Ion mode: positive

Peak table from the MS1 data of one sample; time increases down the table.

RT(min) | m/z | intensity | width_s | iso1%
18.05 | 174.951 | 1.5e1 | 8 | -
18.05 | 194.920 | 1.3e1 | 5 | -
18.05 | 537.722 | 1.7e1 | 2 | -
18.06 | 115.971 | 5.2e1 | 14 | -
18.06 | 210.937 | 3.6e1 | 4 | -
18.06 | 183.985 | 2.2e1 | 5 | -
18.07 | 415.752 | 3.5e1 | 3 | -
18.08 | 127.967 | 1.3e1 | 5 | -
18.08 | 109.027 | 1.1e1 | 5 | -
18.09 | 410.786 | 3.0e1 | 5 | -
18.09 | 195.924 | 1.9e1 | 5 | -
18.09 | 339.860 | 1.4e1 | 5 | -
18.10 | 112.018 | 2.7e1 | 5 | -
18.10 | 100.508 | 2.0e1 | 7 | -
18.10 | 151.957 | 1.5e1 | 7 | -
18.10 | 728.572 | 7.1e0 | 5 | -
18.10 | 232.927 | 5.8e0 | 4 | -
18.11 | 140.961 | 2.1e1 | 3 | -
18.13 | 683.572 | 8.8e0 | 3 | -
18.14 | 259.885 | 3.5e1 | 5 | -
18.14 | 241.889 | 2.5e1 | 5 | -
18.15 | 149.956 | 3.0e1 | 6 | -
18.16 | 142.966 | 6.6e1 | 5 | -
18.16 | 112.960 | 3.7e1 | 8 | -
18.16 | 151.955 | 1.7e1 | 3 | -
18.16 | 361.801 | 1.5e1 | 6 | -
18.16 | 128.954 | 8.6e1 | 11 | -
18.16 | 101.045 | 6.1e0 | 5 | -
18.16 | 110.512 | 4.1e0 | 5 | -
18.17 | 131.985 | 1.3e1 | 6 | -
18.18 | 125.966 | 1.5e1 | 5 | -
18.18 | 230.900 | 1.2e1 | 5 | -
18.18 | 125.479 | 8.1e0 | 6 | -
18.19 | 363.786 | 2.8e1 | 4 | -
18.19 | 114.076 | 1.0e1 | 5 | -
18.20 | 453.813 | 9.1e0 | 5 | -
18.21 | 277.859 | 9.1e0 | 6 | -
18.22 | 294.907 | 5.1e0 | 5 | -
18.23 | 143.970 | 2.8e1 | 3 | -
18.23 | 115.960 | 1.5e1 | 4 | -
18.24 | 159.976 | 6.2e1 | 6 | -
18.24 | 103.950 | 5.1e0 | 5 | -
18.24 | 100.949 | 3.7e0 | 4 | -
18.25 | 166.439 | 4.1e0 | 8 | -
18.26 | 124.970 | 8.1e0 | 5 | -
18.26 | 300.901 | 5.1e0 | 6 | -
18.27 | 182.986 | 6.3e1 | 6 | -
18.27 | 154.996 | 5.3e1 | 5 | -
18.27 | 142.969 | 4.7e1 | 5 | -
18.27 | 234.959 | 3.4e1 | 4 | -
18.27 | 176.984 | 1.3e1 | 3 | -
18.27 | 151.950 | 1.1e1 | 5 | -
18.27 | 122.970 | 5.1e0 | 4 | -
18.27 | 139.968 | 5.3e1 | 9 | -
18.30 | 263.873 | 2.5e1 | 3 | -
18.30 | 262.871 | 1.0e1 | 4 | -
18.30 | 131.992 | 7.1e0 | 5 | -
18.30 | 101.962 | 4.1e0 | 4 | -
18.31 | 193.930 | 5.7e1 | 7 | -
18.31 | 185.020 | 4.3e0 | 5 | -
18.31 | 388.830 | 4.1e0 | 3 | -
18.33 | 103.956 | 7.1e0 | 3 | -
18.33 | 121.963 | 5.1e0 | 5 | -
18.33 | 583.747 | 3.0e0 | 4 | -
18.33 | 117.940 | 2.5e1 | 6 | -
18.34 | 112.961 | 2.2e1 | 8 | -
18.34 | 100.934 | 1.1e1 | 7 | -
18.34 | 508.752 | 3.0e0 | 3 | -
18.35 | 114.974 | 2.9e1 | 7 | -
18.35 | 264.877 | 7.1e0 | 4 | -
18.36 | 128.957 | 7.8e1 | 7 | -
18.36 | 241.883 | 1.3e1 | 4 | -
18.37 | 131.937 | 1.4e1 | 6 | -
18.38 | 117.935 | 2.4e1 | 3 | -
18.39 | 118.949 | 2.6e1 | 8 | -
18.39 | 103.960 | 5.1e0 | 4 | -
18.40 | 146.945 | 1.4e1 | 6 | -
18.40 | 165.457 | 7.1e0 | 6 | -
18.41 | 508.702 | 4.1e0 | 3 | -
18.43 | 186.966 | 4.0e1 | 6 | -
18.43 | 142.969 | 3.6e1 | 7 | -
18.43 | 249.049 | 5.1e0 | 3 | -
18.43 | 103.955 | 4.1e0 | 7 | -
18.43 | 589.613 | 3.0e0 | 4 | -
18.43 | 140.999 | 9.1e0 | 6 | -
18.43 | 108.957 | 4.1e0 | 3 | -
18.43 | 578.667 | 3.0e0 | 5 | -
18.43 | 165.094 | 2.0e0 | 5 | -
18.47 | 128.953 | 6.7e1 | 6 | -
18.47 | 116.943 | 3.0e0 | 4 | -
18.48 | 145.935 | 2.8e1 | 5 | -
18.48 | 361.833 | 4.6e0 | 5 | -
18.49 | 128.958 | 7.1e1 | 6 | -
18.49 | 114.071 | 7.7e0 | 6 | -
18.49 | 363.821 | 9.1e0 | 4 | -
18.49 | 241.877 | 6.7e0 | 5 | -
18.49 | 331.842 | 2.0e0 | 5 | -
18.50 | 191.946 | 5.1e0 | 4 | -
18.50 | 391.298 | 3.0e0 | 5 | -
18.51 | 114.978 | 1.3e1 | 5 | -
18.51 | 131.985 | 4.9e0 | 4 | -
18.52 | 116.951 | 6.2e0 | 4 | -
18.54 | 338.852 | 2.0e1 | 5 | -
18.54 | 452.750 | 5.1e0 | 5 | -
18.54 | 200.996 | 4.1e0 | 3 | -
18.55 | 184.983 | 1.2e1 | 6 | -
18.55 | 111.031 | 1.0e1 | 4 | -
18.55 | 183.063 | 2.0e0 | 3 | -
18.56 | 466.716 | 5.1e0 | 3 | -
18.56 | 174.969 | 2.0e0 | 7 | -
18.57 | 103.967 | 4.1e0 | 4 | -
18.58 | 128.954 | 4.9e1 | 6 | -
18.59 | 139.963 | 2.3e1 | 5 | -
18.59 | 334.876 | 7.1e0 | 3 | -
18.59 | 137.972 | 4.8e0 | 6 | -
18.60 | 156.969 | 1.0e1 | 4 | -
18.60 | 304.893 | 4.1e0 | 4 | -
18.60 | 119.048 | 3.0e0 | 2 | -
18.60 | 182.975 | 2.1e1 | 6 | -
18.60 | 140.969 | 1.1e1 | 8 | -
18.60 | 111.021 | 9.7e0 | 4 | -
18.61 | 117.937 | 3.0e1 | 6 | -
18.61 | 157.045 | 5.1e0 | 6 | -
18.61 | 153.941 | 5.1e0 | 5 | -
18.62 | 246.869 | 2.4e1 | 7 | -
18.62 | 101.966 | 6.1e0 | 4 | -
18.63 | 158.968 | 8.2e1 | 10 | -
18.65 | 118.946 | 5.5e1 | 12 | -
18.65 | 159.976 | 2.9e1 | 6 | -
18.65 | 139.028 | 9.4e0 | 7 | -
18.66 | 145.936 | 4.4e1 | 7 | -
18.66 | 135.950 | 2.4e1 | 4 | -
18.67 | 115.971 | 1.5e1 | 3 | -
18.67 | 131.977 | 4.1e0 | 6 | -
18.68 | 246.872 | 2.0e1 | 9 | -
18.68 | 153.946 | 2.0e0 | 4 | -
18.69 | 414.736 | 7.1e0 | 4 | -
18.69 | 131.973 | 5.1e0 | 6 | -
18.69 | 133.966 | 2.0e0 | 4 | -
18.70 | 116.946 | 8.0e0 | 5 | -
18.70 | 195.916 | 6.1e0 | 3 | -
18.70 | 723.596 | 2.0e0 | 4 | -
18.71 | 408.790 | 1.2e1 | 2 | -
18.71 | 126.971 | 5.1e0 | 5 | -
18.71 | 223.065 | 3.8e0 | 4 | -
18.71 | 122.970 | 2.0e0 | 5 | -
18.72 | 118.944 | 4.9e1 | 7 | -
18.74 | 146.936 | 1.3e1 | 4 | -
18.74 | 203.043 | 4.1e0 | 6 | -
18.75 | 100.978 | 2.0e0 | 4 | -
18.76 | 158.965 | 7.0e1 | 14 | -
18.77 | 107.950 | 1.7e1 | 10 | -
18.77 | 275.888 | 1.0e1 | 4 | -
18.77 | 161.977 | 3.0e0 | 4 | -
18.78 | 130.971 | 4.5e1 | 20 | -
18.78 | 467.772 | 3.0e0 | 4 | -
18.79 | 139.966 | 2.0e1 | 4 | -
18.79 | 114.081 | 7.1e0 | 5 | -
18.80 | 101.972 | 5.1e0 | 8 | -
18.81 | 304.876 | 5.1e0 | 3 | -
18.84 | 114.967 | 1.3e1 | 3 | -
18.85 | 259.890 | 7.1e0 | 4 | -
18.87 | 159.975 | 1.8e1 | 7 | -
18.87 | 244.901 | 3.0e0 | 4 | -
18.87 | 453.779 | 9.1e0 | 4 | -
18.87 | 102.103 | 3.6e0 | 4 | -
18.88 | 108.971 | 2.0e0 | 4 | -
18.89 | 149.042 | 1.1e1 | 8 | -
18.89 | 154.985 | 9.1e0 | 5 | -
18.89 | 137.968 | 5.1e0 | 2 | -
18.89 | 119.070 | 5.1e0 | 3 | -
18.91 | 163.937 | 1.2e1 | 5 | -
18.91 | 105.964 | 5.1e0 | 5 | -
18.91 | 313.906 | 3.0e0 | 5 | -
18.92 | 408.797 | 1.0e1 | 5 | -
18.92 | 140.963 | 5.1e0 | 5 | -
18.93 | 130.966 | 4.2e1 | 7 | -
18.93 | 101.041 | 5.1e0 | 3 | -
18.94 | 128.954 | 4.4e1 | 7 | -
18.95 | 287.828 | 3.0e0 | 5 | -
18.96 | 171.159 | 4.1e0 | 3 | -
18.97 | 136.956 | 5.1e0 | 6 | -
18.98 | 107.952 | 2.2e1 | 15 | -
18.98 | 139.025 | 8.1e0 | 6 | -
18.98 | 118.950 | 6.0e1 | 4 | -
18.99 | 246.866 | 1.0e1 | 5 | -
18.99 | 140.998 | 7.1e0 | 4 | -
18.99 | 182.988 | 7.1e0 | 4 | -
19.01 | 124.966 | 3.0e0 | 4 | -
19.04 | 135.949 | 3.6e1 | 7 | -
19.04 | 117.935 | 3.2e1 | 11 | -
19.04 | 101.049 | 3.0e0 | 3 | -
19.04 | 153.943 | 3.0e0 | 5 | -
19.06 | 158.967 | 5.9e1 | 8 | -
19.06 | 137.985 | 3.0e0 | 3 | -
19.07 | 126.948 | 6.2e0 | 5 | -
19.07 | 413.758 | 4.1e0 | 4 | -
19.08 | 114.960 | 1.0e1 | 4 | -
19.08 | 111.021 | 3.0e0 | 4 | -
19.09 | 111.043 | 5.1e0 | 8 | -
